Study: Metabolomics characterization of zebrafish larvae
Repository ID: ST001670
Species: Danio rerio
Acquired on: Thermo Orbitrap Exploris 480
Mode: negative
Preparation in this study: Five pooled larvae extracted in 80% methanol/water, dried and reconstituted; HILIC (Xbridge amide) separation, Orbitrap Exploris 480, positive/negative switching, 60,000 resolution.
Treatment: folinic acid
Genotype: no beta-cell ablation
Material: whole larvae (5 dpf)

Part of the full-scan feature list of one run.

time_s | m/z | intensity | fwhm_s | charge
453 | 402.011 | 1.7e5 | 4 | -
453 | 203.104 | 1.6e5 | 5 | -
453 | 261.132 | 1.4e5 | 3 | -
453 | 250.021 | 1.4e5 | 5 | -
453 | 206.103 | 1.3e5 | 5 | -
453 | 122.970 | 1.3e5 | 9 | -
453 | 291.168 | 1.3e5 | 3 | -
453 | 359.109 | 1.1e5 | 3 | -
453 | 261.109 | 7.7e4 | 4 | -
453 | 146.082 | 7.6e4 | 5 | -
453 | 356.099 | 6.5e4 | 2 | -
453 | 212.065 | 6.0e4 | 5 | -
453 | 265.995 | 6.0e4 | 5 | -
453 | 256.902 | 5.9e4 | 12 | -
453 | 355.088 | 5.7e4 | 8 | -
453 | 198.050 | 5.6e4 | 3 | -
454 | 494.001 | 1.3e5 | 6 | -
454 | 111.009 | 3.3e5 | 12 | -
454 | 886.285 | 6.1e4 | 4 | -
455 | 287.125 | 3.9e5 | 5 | -
455 | 385.102 | 5.2e4 | 4 | -
456 | 341.076 | 3.4e5 | 5 | 1
456 | 334.437 | 9.7e4 | 7 | -
456 | 149.072 | 7.6e4 | 5 | -
456 | 116.047 | 6.5e4 | 4 | -
456 | 96.976 | 6.5e4 | 5 | -
456 | 521.983 | 4.2e5 | 5 | 1
456 | 537.002 | 2.5e5 | 5 | -
456 | 442.017 | 2.4e5 | 5 | -
456 | 810.310 | 1.7e5 | 4 | 2
456 | 217.989 | 1.6e5 | 5 | -
456 | 457.036 | 1.4e5 | 5 | -
456 | 486.221 | 1.2e5 | 4 | 1
456 | 303.095 | 6.2e4 | 7 | -
456 | 219.978 | 6.1e4 | 5 | -
456 | 195.114 | 6.1e4 | 5 | -
456 | 384.117 | 5.2e4 | 3 | -
456 | 809.306 | 4.9e4 | 3 | -
457 | 102.056 | 2.3e5 | 3 | -
457 | 77.028 | 1.9e5 | 3 | -
457 | 289.115 | 1.9e5 | 5 | -
457 | 281.031 | 8.2e4 | 5 | -
457 | 226.128 | 7.1e4 | 4 | -
457 | 513.315 | 6.5e4 | 5 | -
457 | 532.158 | 5.8e4 | 4 | -
458 | 331.128 | 4.9e5 | 3 | -
458 | 123.061 | 4.2e5 | 7 | -
458 | 111.009 | 4.0e5 | 6 | 1
458 | 216.028 | 3.1e5 | 4 | -
458 | 196.037 | 2.9e5 | 17 | -
458 | 196.895 | 2.6e5 | 5 | -
458 | 173.009 | 1.9e5 | 20 | -
458 | 102.020 | 1.6e5 | 14 | -
458 | 170.013 | 1.1e5 | 5 | -
458 | 105.019 | 8.5e4 | 12 | -
458 | 129.019 | 7.4e4 | 18 | -
458 | 193.984 | 6.0e4 | 3 | -
459 | 439.097 | 5.6e5 | 5 | -
459 | 180.095 | 4.3e5 | 5 | -
459 | 189.088 | 3.6e5 | 5 | -
459 | 375.154 | 3.3e5 | 3 | -
459 | 893.844 | 3.2e5 | 5 | 2
459 | 181.107 | 2.7e5 | 4 | -
459 | 397.115 | 2.2e5 | 4 | -
459 | 321.060 | 1.8e5 | 13 | -
459 | 280.088 | 1.6e5 | 5 | -
459 | 452.049 | 1.2e5 | 4 | -
459 | 452.121 | 1.1e5 | 5 | -
459 | 294.077 | 1.0e5 | 5 | -
459 | 96.976 | 8.5e4 | 2 | -
459 | 179.092 | 6.5e4 | 4 | -
459 | 156.028 | 6.3e4 | 4 | -
459 | 232.014 | 6.1e4 | 3 | -
459 | 216.099 | 5.8e4 | 4 | -
459 | 187.109 | 5.7e4 | 4 | -
459 | 381.042 | 5.3e4 | 5 | -
459 | 287.065 | 4.9e4 | 4 | -
461 | 518.143 | 3.9e5 | 5 | -
461 | 286.081 | 2.8e5 | 4 | -
461 | 164.039 | 2.4e5 | 6 | -
461 | 365.134 | 2.1e5 | 5 | -
461 | 893.342 | 1.6e5 | 5 | -
461 | 175.072 | 1.3e5 | 5 | -
461 | 341.109 | 1.2e5 | 5 | -
461 | 505.118 | 1.1e5 | 4 | -
461 | 440.100 | 1.1e5 | 5 | -
461 | 892.840 | 8.9e4 | 3 | -
461 | 401.130 | 7.5e4 | 3 | -
461 | 389.168 | 6.8e4 | 6 | -
461 | 517.140 | 6.4e4 | 5 | -
462 | 128.035 | 5.2e5 | 6 | 1
462 | 438.105 | 3.4e5 | 4 | -
462 | 109.041 | 3.1e5 | 6 | -
462 | 151.069 | 2.4e5 | 7 | -
462 | 146.060 | 2.3e5 | 6 | -
462 | 265.021 | 2.3e5 | 7 | -
462 | 125.036 | 1.8e5 | 7 | -
462 | 250.050 | 1.7e5 | 6 | -
462 | 134.062 | 1.5e5 | 6 | -
462 | 408.206 | 1.4e5 | 4 | -
462 | 280.995 | 1.2e5 | 4 | -
462 | 329.087 | 1.2e5 | 5 | -
462 | 257.091 | 1.1e5 | 3 | -
462 | 298.142 | 9.0e4 | 3 | -
462 | 97.041 | 6.9e4 | 10 | -
462 | 482.102 | 5.7e4 | 3 | -
462 | 487.178 | 5.5e4 | 3 | -
462 | 241.050 | 5.2e4 | 3 | -
462 | 332.104 | 4.9e4 | 3 | -
463 | 291.131 | 5.4e5 | 4 | 1
463 | 313.113 | 2.5e5 | 4 | -
463 | 312.026 | 1.3e5 | 5 | -
463 | 403.195 | 1.0e5 | 3 | -
463 | 323.078 | 1.0e5 | 6 | -
463 | 220.062 | 9.6e4 | 5 | -
463 | 373.209 | 8.0e4 | 3 | -
463 | 378.013 | 7.8e4 | 7 | -
463 | 213.049 | 7.7e4 | 10 | -
463 | 437.102 | 7.1e4 | 5 | -
463 | 101.072 | 6.9e4 | 5 | -
463 | 229.068 | 6.8e4 | 8 | -
463 | 84.046 | 5.6e4 | 3 | -
463 | 123.902 | 5.4e4 | 5 | -
463 | 151.076 | 5.4e4 | 7 | -
463 | 195.033 | 5.1e4 | 16 | -
463 | 120.032 | 2.2e5 | 12 | -
463 | 182.059 | 1.0e5 | 8 | -
463 | 335.139 | 6.8e4 | 5 | -
463 | 301.117 | 6.3e4 | 5 | -
465 | 287.101 | 3.2e5 | 5 | 1
465 | 256.130 | 1.1e5 | 5 | -
465 | 108.042 | 1.0e5 | 5 | -
465 | 255.139 | 9.1e4 | 5 | -
465 | 145.008 | 8.7e4 | 14 | -
465 | 272.086 | 8.6e4 | 4 | -
465 | 229.060 | 7.1e4 | 8 | -
465 | 211.109 | 6.7e4 | 4 | -
465 | 191.008 | 5.7e4 | 5 | -
466 | 78.959 | 5.7e5 | 5 | -
466 | 265.056 | 2.3e5 | 5 | -
466 | 838.349 | 8.6e4 | 6 | -
466 | 257.070 | 5.3e4 | 8 | -
466 | 416.215 | 5.0e4 | 4 | -
467 | 137.054 | 2.4e5 | 6 | -
467 | 202.012 | 2.4e5 | 7 | -
467 | 113.036 | 1.2e5 | 8 | -
467 | 678.279 | 1.2e5 | 5 | -
467 | 272.065 | 9.9e4 | 6 | -
467 | 114.020 | 9.0e4 | 12 | -
467 | 161.057 | 7.3e4 | 5 | -
467 | 314.112 | 7.1e4 | 7 | -
467 | 72.009 | 5.5e4 | 8 | -
468 | 276.098 | 5.5e5 | 6 | -
468 | 648.268 | 3.3e5 | 6 | 1
468 | 229.023 | 2.6e5 | 7 | -
468 | 120.032 | 2.3e5 | 5 | -
468 | 647.766 | 1.9e5 | 6 | -
468 | 374.075 | 1.2e5 | 6 | -
468 | 671.271 | 9.0e4 | 7 | -
468 | 697.257 | 7.8e4 | 3 | -
468 | 387.200 | 6.7e4 | 4 | -
468 | 646.763 | 6.6e4 | 4 | 2
468 | 111.020 | 5.9e4 | 44 | -
468 | 223.994 | 5.4e4 | 6 | -
468 | 677.275 | 5.0e4 | 4 | 2
469 | 342.119 | 1.6e5 | 4 | 1
469 | 239.077 | 1.2e5 | 6 | -
469 | 275.094 | 7.6e4 | 6 | -
469 | 240.120 | 5.2e4 | 4 | -
469 | 222.062 | 2.0e5 | 4 | 1
469 | 233.155 | 7.5e4 | 34 | -
470 | 762.315 | 3.4e5 | 6 | 1
470 | 88.004 | 2.4e5 | 19 | -
470 | 761.813 | 2.1e5 | 7 | 1
470 | 384.098 | 1.3e5 | 6 | -
470 | 761.312 | 1.1e5 | 6 | -
470 | 760.810 | 6.5e4 | 6 | -
470 | 753.304 | 5.4e4 | 6 | 2
471 | 780.289 | 7.8e4 | 6 | -
471 | 188.068 | 7.3e4 | 5 | -
471 | 202.066 | 5.6e4 | 22 | -
471 | 723.300 | 9.1e4 | 6 | -
472 | 730.800 | 2.6e5 | 6 | -
472 | 754.806 | 1.7e5 | 6 | 2
472 | 780.791 | 1.7e5 | 6 | 2
472 | 179.038 | 1.6e5 | 94 | -
472 | 730.298 | 1.5e5 | 6 | -
472 | 98.972 | 9.9e4 | 9 | -
472 | 729.796 | 7.1e4 | 6 | -
472 | 156.001 | 6.5e4 | 71 | -
472 | 722.798 | 6.1e4 | 7 | -
472 | 81.368 | 5.9e4 | 6 | -
473 | 731.301 | 5.6e5 | 6 | -
473 | 140.986 | 2.5e5 | 22 | -
473 | 104.043 | 1.6e5 | 14 | -
473 | 754.307 | 8.9e4 | 8 | -
473 | 96.976 | 8.9e4 | 11 | -
473 | 119.017 | 8.3e4 | 29 | -
473 | 121.016 | 5.6e4 | 18 | -
474 | 341.109 | 9.1e4 | 6 | -
